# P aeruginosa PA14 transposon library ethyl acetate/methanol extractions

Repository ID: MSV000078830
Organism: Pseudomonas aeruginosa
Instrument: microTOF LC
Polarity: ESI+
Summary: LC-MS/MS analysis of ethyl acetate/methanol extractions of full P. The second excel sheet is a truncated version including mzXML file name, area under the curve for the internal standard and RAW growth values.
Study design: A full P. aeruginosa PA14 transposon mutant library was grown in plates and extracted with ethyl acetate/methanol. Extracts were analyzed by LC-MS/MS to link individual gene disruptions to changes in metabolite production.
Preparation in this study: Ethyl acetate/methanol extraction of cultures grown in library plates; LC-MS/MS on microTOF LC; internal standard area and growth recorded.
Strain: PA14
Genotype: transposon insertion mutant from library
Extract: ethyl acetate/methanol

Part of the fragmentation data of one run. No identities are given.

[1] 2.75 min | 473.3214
70.070 : 150,
120.089 : 85,
132.103 : 49,
136.082 : 76,
140.043 : 87,
183.153 : 125,
188.074 : 51,
212.101 : 57,
217.139 : 554,
226.907 : 68,
229.160 : 999,
230.163 : 210,
245.131 : 66,
247.049 : 74,
294.144 : 51,
315.203 : 49,
336.673 : 66,
362.264 : 55,
376.225 : 76,
382.696 : 66,
419.712 : 51,
471.244 : 70

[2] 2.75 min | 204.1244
92.055 : 58,
93.067 : 68,
130.067 : 71,
144.047 : 83,
158.066 : 261,
159.074 : 971,
160.077 : 599,
162.066 : 89,
165.082 : 101,
172.079 : 188,
173.080 : 61,
202.126 : 999

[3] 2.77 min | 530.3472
70.068 : 41,
120.090 : 71,
127.091 : 206,
155.085 : 305,
183.154 : 47,
217.139 : 74,
229.161 : 999,
230.163 : 73,
245.136 : 57,
284.144 : 54,
286.181 : 42,
302.150 : 39,
383.231 : 99

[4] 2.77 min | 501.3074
70.070 : 203,
127.091 : 97,
136.081 : 96,
155.086 : 342,
183.153 : 198,
184.082 : 80,
211.152 : 63,
213.093 : 140,
217.137 : 243,
229.104 : 243,
230.118 : 999,
231.117 : 75,
233.130 : 86,
240.175 : 119,
245.132 : 113,
252.135 : 120,
261.132 : 193,
337.227 : 223,
338.230 : 168,
365.224 : 80,
399.209 : 84,
408.191 : 71

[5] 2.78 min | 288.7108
70.070 : 201,
83.064 : 86,
95.066 : 49,
107.066 : 74,
110.077 : 790,
111.081 : 161,
116.075 : 148,
136.037 : 54,
138.074 : 120,
149.109 : 63,
155.097 : 79,
178.138 : 757,
181.121 : 44,
183.151 : 61,
185.088 : 43,
189.108 : 47,
193.152 : 47,
206.133 : 49,
223.159 : 999,
224.164 : 76,
234.131 : 52,
251.153 : 124

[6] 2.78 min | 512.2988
91.061 : 171,
127.097 : 135,
136.081 : 707,
155.077 : 208,
217.137 : 999,
230.123 : 139,
233.126 : 335,
245.129 : 230,
252.102 : 135,
261.126 : 281,
315.158 : 142,
337.217 : 226,
359.211 : 200,
365.231 : 135,
373.230 : 222,
387.186 : 175,
405.218 : 171,
456.256 : 244,
468.233 : 222,
468.744 : 215,
476.225 : 164,
502.267 : 222

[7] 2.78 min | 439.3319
71.077 : 65,
86.102 : 55,
98.063 : 100,
127.090 : 48,
147.077 : 50,
169.161 : 52,
183.155 : 315,
195.044 : 48,
207.118 : 67,
211.148 : 74,
216.131 : 62,
217.139 : 53,
229.159 : 999,
230.165 : 100,
259.134 : 74,
284.689 : 69,
302.146 : 50,
326.217 : 595,
327.222 : 60,
338.149 : 76,
382.123 : 48,
394.698 : 46

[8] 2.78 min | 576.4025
70.070 : 65,
86.101 : 86,
110.078 : 291,
116.071 : 151,
120.083 : 75,
138.070 : 92,
155.079 : 73,
178.136 : 130,
183.153 : 449,
211.152 : 512,
217.131 : 96,
223.161 : 999,
229.162 : 130,
230.132 : 84,
234.130 : 88,
251.154 : 736,
252.178 : 67,
258.109 : 75,
281.076 : 69,
326.214 : 226,
360.205 : 92,
461.287 : 102

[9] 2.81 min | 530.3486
70.070 : 40,
127.092 : 162,
155.087 : 215,
217.140 : 40,
229.161 : 999,
230.163 : 102,
284.145 : 71,
302.155 : 35

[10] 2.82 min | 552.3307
84.049 : 100,
132.103 : 77,
183.148 : 126,
188.077 : 80,
211.141 : 123,
229.159 : 82,
251.161 : 126,
252.142 : 90,
261.131 : 118,
273.139 : 87,
279.251 : 80,
296.145 : 185,
316.154 : 108,
342.150 : 188,
343.149 : 110,
365.230 : 103,
439.203 : 999,
440.200 : 180,
441.193 : 113,
454.147 : 103,
463.217 : 80,
506.227 : 103

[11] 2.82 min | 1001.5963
136.085 : 160,
155.086 : 163,
183.150 : 211,
217.143 : 177,
229.155 : 194,
230.119 : 554,
231.112 : 197,
233.131 : 245,
240.172 : 149,
261.122 : 220,
337.228 : 898,
338.235 : 169,
365.224 : 999,
366.223 : 208,
400.202 : 160,
476.255 : 166,
484.296 : 172,
505.249 : 149,
581.352 : 144,
594.327 : 594,
595.331 : 262,
741.377 : 172

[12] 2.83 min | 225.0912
115.058 : 49,
119.058 : 38,
127.989 : 33,
143.993 : 33,
147.107 : 50,
152.060 : 77,
153.047 : 89,
154.068 : 33,
170.065 : 130,
170.132 : 47,
171.056 : 125,
178.054 : 36,
179.065 : 999,
180.064 : 309,
181.081 : 58,
207.061 : 230,
208.062 : 154

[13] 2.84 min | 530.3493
70.069 : 46,
120.087 : 37,
127.092 : 191,
155.085 : 302,
217.137 : 38,
229.160 : 999,
230.163 : 121,
274.159 : 37,
284.144 : 100,
302.152 : 48

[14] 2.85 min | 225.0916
86.100 : 34,
128.054 : 41,
141.071 : 37,
152.052 : 155,
153.053 : 53,
171.064 : 48,
178.050 : 35,
179.064 : 999,
180.067 : 194,
181.060 : 32,
196.086 : 66,
197.078 : 108,
207.057 : 304,
208.068 : 32

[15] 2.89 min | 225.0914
152.054 : 256,
171.064 : 97,
175.047 : 94,
179.062 : 999,
180.066 : 204,
181.078 : 75,
184.075 : 75,
197.075 : 147,
198.082 : 99,
207.058 : 733,
208.064 : 32

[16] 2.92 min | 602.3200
70.072 : 97,
86.100 : 74,
116.074 : 134,
117.077 : 84,
120.085 : 82,
167.086 : 71,
201.126 : 71,
215.088 : 116,
216.093 : 76,
217.137 : 999,
218.138 : 153,
245.129 : 177,
246.134 : 82,
257.099 : 92,
266.127 : 74,
338.230 : 71,
340.133 : 432,
341.126 : 71,
360.197 : 71,
402.153 : 71,
412.211 : 108,
440.304 : 71

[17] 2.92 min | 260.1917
70.075 : 139,
103.055 : 162,
144.085 : 254,
146.066 : 283,
147.072 : 283,
148.068 : 185,
158.066 : 208,
159.069 : 416,
160.084 : 341,
172.084 : 254,
175.068 : 999,
176.069 : 485,
186.095 : 144,
188.069 : 121,
188.153 : 156,
189.081 : 323,
202.116 : 150,
204.074 : 231,
216.168 : 185,
242.162 : 110

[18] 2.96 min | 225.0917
120.055 : 32,
130.046 : 82,
152.056 : 171,
153.052 : 63,
169.078 : 37,
170.057 : 48,
171.065 : 34,
178.052 : 51,
179.065 : 999,
180.063 : 117,
197.074 : 89,
207.061 : 288,
208.059 : 108

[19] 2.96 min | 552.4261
70.073 : 75,
122.032 : 36,
166.132 : 46,
183.154 : 208,
184.148 : 47,
211.150 : 552,
217.140 : 44,
229.160 : 999,
230.163 : 79,
231.170 : 38,
263.140 : 37,
288.141 : 36,
306.222 : 60,
307.219 : 46,
308.225 : 51,
314.140 : 48,
319.654 : 48,
324.235 : 127,
341.144 : 41,
342.241 : 49,
414.686 : 57,
439.996 : 39

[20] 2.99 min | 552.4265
86.100 : 51,
183.155 : 268,
184.155 : 40,
211.149 : 409,
229.158 : 999,
230.157 : 116,
324.225 : 73,
342.246 : 56,
421.284 : 41

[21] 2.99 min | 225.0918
128.054 : 50,
137.005 : 33,
152.052 : 69,
160.003 : 30,
170.062 : 39,
179.064 : 999,
180.065 : 100,
181.079 : 161,
183.099 : 34,
197.075 : 46,
207.059 : 353,
208.062 : 55

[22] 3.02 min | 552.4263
70.072 : 69,
86.099 : 127,
141.063 : 31,
183.152 : 172,
184.158 : 57,
211.148 : 623,
212.153 : 60,
224.130 : 38,
229.159 : 999,
230.161 : 162,
296.236 : 46,
306.218 : 74,
308.203 : 30,
324.228 : 51,
342.237 : 42,
421.277 : 31,
439.299 : 34,
444.701 : 31

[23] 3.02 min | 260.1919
96.048 : 68,
146.066 : 185,
147.066 : 176,
159.072 : 213,
160.076 : 99,
172.091 : 118,
175.066 : 999,
176.074 : 195,
183.073 : 83,
183.168 : 83,
185.088 : 59,
186.101 : 118,
188.083 : 65,
200.114 : 74,
205.104 : 96,
214.113 : 102,
216.149 : 71,
242.162 : 152,
258.164 : 65

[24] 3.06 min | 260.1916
93.061 : 119,
107.060 : 70,
119.079 : 80,
131.080 : 91,
146.064 : 213,
147.072 : 234,
159.069 : 391,
160.108 : 77,
162.066 : 77,
172.083 : 161,
175.066 : 999,
176.071 : 234,
182.103 : 77,
186.093 : 224,
187.088 : 73,
188.079 : 91,
198.091 : 199,
203.092 : 66,
205.178 : 133,
228.185 : 129,
242.152 : 206

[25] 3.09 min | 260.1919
118.065 : 196,
130.074 : 157,
144.047 : 174,
146.066 : 353,
147.075 : 152,
158.060 : 168,
159.073 : 521,
160.075 : 114,
162.056 : 174,
172.084 : 174,
174.051 : 152,
175.065 : 999,
176.073 : 125,
176.137 : 185,
178.011 : 157,
188.070 : 130,
189.081 : 125,
196.122 : 147,
197.096 : 130,
213.077 : 141,
242.156 : 81,
258.152 : 369

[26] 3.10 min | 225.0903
76.914 : 66,
120.052 : 115,
129.059 : 78,
152.058 : 102,
153.047 : 78,
170.063 : 222,
171.056 : 58,
178.033 : 192,
179.066 : 999,
180.067 : 595,
181.074 : 71,
182.057 : 68,
197.060 : 56,
207.058 : 382,
208.055 : 61,
209.058 : 78

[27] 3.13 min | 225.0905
92.049 : 96,
102.038 : 83,
120.054 : 65,
150.040 : 75,
152.053 : 161,
159.069 : 135,
170.057 : 55,
171.058 : 94,
178.038 : 427,
179.065 : 999,
180.061 : 213,
181.077 : 57,
188.039 : 83,
197.075 : 83,
207.059 : 591,
208.064 : 125

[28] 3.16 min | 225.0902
104.054 : 49,
129.059 : 34,
141.010 : 54,
144.046 : 72,
147.053 : 52,
150.044 : 47,
152.053 : 105,
152.144 : 100,
153.057 : 63,
154.052 : 51,
159.072 : 85,
163.171 : 38,
170.065 : 58,
171.056 : 78,
178.036 : 45,
179.065 : 999,
180.070 : 109,
181.077 : 45,
197.080 : 85,
198.081 : 49,
207.059 : 700,
208.061 : 60

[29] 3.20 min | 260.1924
91.055 : 58,
130.070 : 51,
146.067 : 94,
147.071 : 208,
148.075 : 115,
157.074 : 52,
159.072 : 414,
160.075 : 86,
161.060 : 51,
162.060 : 108,
173.088 : 45,
175.067 : 999,
176.074 : 94,
186.094 : 89,
187.100 : 101,
188.079 : 124,
198.100 : 40,
199.106 : 42,
218.131 : 42,
237.031 : 58,
242.140 : 52,
258.155 : 84

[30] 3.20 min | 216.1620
120.054 : 154,
145.058 : 141,
158.063 : 121,
159.073 : 999,
160.077 : 510,
168.027 : 228,
169.094 : 235,
172.085 : 530,
173.088 : 188,
181.069 : 141,
184.083 : 208,
198.091 : 208

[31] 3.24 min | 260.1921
104.054 : 76,
129.045 : 114,
131.080 : 86,
146.063 : 340,
147.073 : 232,
158.068 : 89,
159.070 : 598,
160.076 : 99,
162.054 : 92,
172.081 : 200,
175.070 : 999,
176.071 : 299,
185.080 : 92,
186.097 : 235,
188.074 : 410,
189.081 : 248,
198.109 : 105,
201.072 : 105,
215.092 : 108,
232.170 : 92,
242.153 : 102,
258.188 : 172

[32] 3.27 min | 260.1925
104.061 : 40,
132.060 : 42,
146.067 : 175,
147.073 : 223,
147.185 : 43,
148.080 : 52,
156.085 : 57,
158.063 : 63,
159.073 : 326,
161.078 : 38,
162.062 : 72,
163.067 : 62,
170.099 : 48,
172.074 : 63,
175.067 : 999,
176.074 : 140,
187.107 : 60,
188.079 : 160,
189.076 : 45,
200.109 : 78,
202.095 : 42,
214.127 : 38

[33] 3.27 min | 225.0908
128.055 : 47,
152.052 : 74,
153.050 : 80,
170.062 : 49,
171.060 : 35,
179.065 : 999,
180.068 : 178,
197.079 : 58,
207.062 : 360,
208.065 : 99

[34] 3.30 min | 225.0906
152.055 : 92,
153.047 : 35,
159.072 : 48,
171.062 : 36,
179.064 : 999,
180.065 : 205,
181.073 : 32,
197.076 : 83,
207.060 : 371,
208.059 : 68

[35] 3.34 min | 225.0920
152.054 : 78,
153.050 : 58,
171.058 : 32,
179.065 : 999,
180.066 : 171,
197.075 : 53,
207.060 : 356,
208.062 : 50

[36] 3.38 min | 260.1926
119.079 : 35,
130.067 : 50,
146.064 : 60,
147.073 : 217,
148.075 : 36,
158.067 : 137,
159.071 : 416,
160.073 : 72,
162.062 : 63,
172.080 : 47,
173.088 : 41,
174.057 : 50,
175.068 : 999,
176.073 : 131,
183.073 : 46,
184.073 : 48,
186.097 : 154,
187.097 : 62,
188.077 : 353,
189.084 : 65,
202.088 : 44,
258.171 : 63

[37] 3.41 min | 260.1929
133.057 : 50,
144.047 : 93,
145.057 : 85,
146.063 : 369,
147.072 : 385,
148.072 : 51,
158.065 : 209,
159.072 : 359,
161.083 : 44,
162.057 : 71,
172.082 : 236,
174.065 : 71,
175.068 : 999,
176.073 : 145,
177.083 : 90,
186.086 : 44,
187.100 : 54,
188.073 : 408,
189.086 : 73,
190.055 : 42,
202.085 : 48,
258.186 : 51

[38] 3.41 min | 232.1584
93.054 : 93,
146.067 : 775,
147.072 : 495,
148.075 : 131,
162.058 : 159,
172.083 : 103,
174.053 : 117,
175.067 : 999,
176.072 : 317,
188.074 : 177,
189.086 : 145,
200.105 : 89,
230.155 : 112

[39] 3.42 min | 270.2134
99.044 : 157,
151.916 : 182,
159.070 : 223,
171.106 : 339,
172.080 : 636,
174.087 : 355,
175.064 : 173,
184.080 : 999,
185.082 : 487,
189.081 : 231,
202.112 : 380,
210.165 : 223,
242.152 : 264

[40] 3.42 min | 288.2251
159.074 : 445,
160.091 : 126,
161.069 : 109,
162.058 : 196,
166.913 : 84,
172.079 : 193,
175.064 : 130,
176.080 : 158,
177.077 : 74,
183.060 : 112,
184.079 : 63,
186.063 : 172,
188.074 : 193,
198.099 : 319,
199.097 : 140,
202.103 : 123,
217.087 : 130,
227.137 : 95,
248.160 : 84,
270.187 : 999,
271.186 : 53,
286.184 : 337

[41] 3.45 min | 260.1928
119.079 : 39,
130.072 : 50,
131.065 : 38,
133.057 : 38,
144.050 : 72,
146.063 : 121,
147.069 : 132,
148.089 : 47,
158.065 : 82,
159.073 : 244,
160.074 : 79,
161.053 : 42,
162.058 : 229,
170.066 : 62,
172.082 : 106,
175.067 : 999,
176.068 : 185,
186.093 : 324,
188.076 : 244,
189.081 : 64,
202.158 : 43,
215.859 : 43

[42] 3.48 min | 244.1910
131.072 : 157,
142.064 : 130,
146.058 : 266,
147.069 : 157,
158.064 : 255,
159.075 : 999,
160.075 : 440,
168.096 : 92,
172.078 : 500,
173.084 : 168,
174.062 : 109,
175.071 : 277,
183.073 : 174,
184.081 : 261,
185.083 : 217,
198.100 : 310,
234.760 : 217,
242.153 : 516

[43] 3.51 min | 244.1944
154.076 : 56,
157.089 : 45,
159.075 : 999,
160.075 : 75,
172.077 : 151,
173.095 : 67,
175.058 : 106,
184.081 : 119,
185.082 : 155,
186.091 : 39,
196.077 : 65,
199.105 : 39,
227.098 : 56

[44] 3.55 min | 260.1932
130.068 : 55,
133.057 : 55,
144.054 : 46,
146.066 : 199,
147.074 : 265,
148.078 : 47,
158.064 : 153,
159.072 : 474,
160.075 : 96,
161.053 : 54,
162.055 : 84,
172.081 : 216,
174.068 : 39,
175.067 : 999,
176.071 : 90,
186.092 : 193,
187.089 : 46,
188.076 : 412,
189.075 : 55,
200.102 : 39

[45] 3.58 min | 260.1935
121.055 : 35,
146.063 : 98,
147.072 : 225,
148.078 : 38,
158.067 : 116,
159.072 : 424,
160.075 : 62,
162.057 : 163,
172.082 : 126,
175.067 : 999,
176.075 : 89,
183.070 : 33,
184.081 : 38,
186.090 : 200,
187.100 : 60,
188.074 : 227,
189.078 : 68,
198.095 : 47,
199.106 : 39,
200.109 : 31,
242.154 : 33,
258.168 : 47

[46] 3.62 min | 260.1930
116.054 : 34,
130.068 : 82,
146.065 : 128,
147.072 : 216,
148.078 : 31,
158.062 : 49,
159.073 : 296,
160.083 : 33,
162.060 : 103,
172.081 : 133,
173.081 : 37,
174.062 : 30,
175.067 : 999,
176.072 : 140,
186.093 : 142,
188.074 : 239,
189.077 : 37,
198.092 : 33,
258.157 : 62

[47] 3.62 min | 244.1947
121.062 : 76,
130.072 : 38,
146.066 : 61,
155.075 : 57,
158.066 : 47,
159.072 : 999,
160.077 : 303,
168.085 : 51,
172.080 : 500,
174.080 : 59,
175.066 : 133,
184.079 : 330,
185.084 : 116,
186.084 : 87,
187.097 : 44,
242.164 : 351

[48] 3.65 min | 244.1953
114.983 : 46,
130.069 : 66,
132.052 : 63,
158.066 : 90,
159.071 : 999,
160.074 : 207,
162.066 : 78,
172.079 : 539,
173.086 : 90,
174.054 : 51,
175.070 : 129,
181.103 : 80,
184.081 : 231,
185.091 : 228,
186.085 : 177,
198.091 : 100,
199.106 : 80,
200.124 : 63,
203.092 : 83,
242.158 : 165

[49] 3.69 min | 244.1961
118.058 : 69,
130.071 : 63,
146.064 : 81,
154.076 : 49,
158.066 : 49,
159.071 : 999,
160.078 : 138,
168.094 : 41,
170.090 : 61,
172.080 : 284,
173.079 : 51,
175.068 : 142,
184.075 : 138,
185.091 : 183,
186.093 : 67,
198.100 : 39,
207.063 : 73,
216.102 : 45,
228.041 : 43,
242.155 : 268

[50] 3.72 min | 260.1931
130.070 : 60,
144.051 : 37,
146.063 : 153,
147.070 : 161,
148.079 : 36,
158.065 : 83,
159.073 : 553,
160.079 : 100,
162.063 : 118,
172.078 : 140,
173.086 : 46,
175.067 : 999,
176.073 : 90,
184.079 : 55,
186.094 : 379,
187.088 : 49,
188.077 : 162,
189.079 : 119,
198.101 : 42,
200.103 : 82,
213.123 : 34,
258.164 : 32

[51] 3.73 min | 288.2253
92.055 : 56,
121.069 : 68,
146.063 : 74,
147.082 : 54,
158.069 : 60,
159.072 : 330,
160.074 : 143,
162.060 : 74,
172.076 : 107,
173.079 : 60,
175.065 : 219,
176.074 : 54,
183.073 : 104,
184.078 : 273,
185.087 : 98,
186.090 : 156,
198.096 : 224,
199.101 : 50,
200.113 : 60,
270.188 : 999,
271.196 : 240,
286.181 : 368

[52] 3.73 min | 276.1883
137.132 : 77,
147.077 : 164,
160.066 : 114,
172.080 : 151,
173.083 : 80,
174.076 : 154,
175.069 : 506,
176.078 : 127,
178.054 : 109,
184.083 : 90,
188.070 : 135,
189.090 : 66,
201.107 : 66,
202.092 : 244,
214.129 : 58,
216.095 : 74,
217.115 : 77,
218.046 : 58,
245.097 : 90,
258.154 : 95,
273.212 : 85,
274.185 : 999

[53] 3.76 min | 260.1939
130.070 : 32,
144.049 : 55,
146.064 : 99,
147.072 : 190,
158.064 : 136,
159.073 : 654,
160.072 : 99,
162.059 : 143,
172.080 : 172,
173.083 : 81,
175.068 : 999,
176.071 : 237,
184.082 : 40,
186.096 : 214,
187.101 : 39,
188.073 : 138,
189.078 : 35,
200.107 : 34,
214.137 : 36,
242.159 : 55,
258.157 : 71

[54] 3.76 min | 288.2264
130.067 : 45,
145.055 : 51,
158.070 : 77,
159.072 : 378,
160.078 : 205,
162.062 : 61,
170.066 : 59,
172.076 : 89,
175.069 : 121,
176.066 : 73,
184.080 : 107,
186.064 : 101,
188.074 : 33,
198.094 : 82,
199.110 : 36,
210.091 : 35,
270.191 : 999,
271.191 : 205,
272.198 : 46,
286.186 : 223

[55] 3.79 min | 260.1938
130.071 : 60,
146.064 : 217,
147.072 : 231,
158.064 : 156,
159.073 : 580,
160.075 : 146,
162.059 : 282,
163.064 : 36,
172.080 : 199,
173.087 : 59,
175.067 : 999,
176.072 : 213,
183.070 : 43,
184.079 : 133,
186.092 : 394,
187.092 : 52,
188.075 : 249,
198.096 : 116,
199.094 : 44,
202.087 : 44,
242.156 : 53,
258.156 : 145

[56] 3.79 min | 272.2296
121.027 : 49,
133.050 : 54,
144.078 : 66,
146.062 : 49,
159.074 : 999,
160.076 : 212,
168.087 : 237,
172.079 : 599,
173.085 : 153,
175.067 : 146,
183.071 : 69,
184.081 : 897,
185.086 : 396,
186.090 : 264,
195.169 : 48,
196.024 : 48,
198.098 : 104,
200.072 : 74,
209.095 : 59,
233.084 : 54,
253.115 : 48,
270.191 : 860

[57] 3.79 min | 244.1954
130.064 : 58,
147.069 : 42,
159.073 : 999,
160.073 : 165,
167.070 : 52,
168.085 : 41,
172.082 : 592,
173.088 : 50,
174.062 : 44,
175.067 : 239,
184.080 : 193,
185.085 : 240,
186.091 : 137,
190.091 : 39,
199.124 : 60,
207.779 : 47,
242.157 : 324

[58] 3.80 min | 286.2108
104.048 : 251,
154.069 : 226,
157.082 : 226,
158.067 : 547,
159.072 : 999,
160.081 : 308,
162.064 : 402,
171.073 : 251,
172.082 : 528,
174.063 : 396,
175.068 : 672,
176.068 : 339,
184.082 : 402,
186.090 : 559,
188.083 : 283,
189.083 : 226,
198.098 : 955,
199.104 : 377,
201.083 : 383,
202.095 : 245,
226.140 : 283,
270.196 : 452

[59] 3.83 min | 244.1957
146.063 : 32,
159.072 : 999,
160.076 : 153,
168.085 : 173,
169.086 : 37,
172.080 : 283,
173.087 : 90,
175.073 : 44,
184.080 : 681,
185.087 : 322,
186.089 : 102,
187.100 : 55,
198.098 : 60,
199.106 : 34,
242.158 : 455

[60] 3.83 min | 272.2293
132.082 : 36,
158.066 : 35,
159.071 : 902,
160.078 : 176,
162.066 : 49,
168.086 : 136,
172.080 : 384,
173.083 : 120,
175.065 : 36,
184.080 : 525,
185.087 : 315,
186.093 : 160,
187.093 : 47,
198.096 : 66,
199.095 : 39,
200.106 : 40,
270.191 : 999
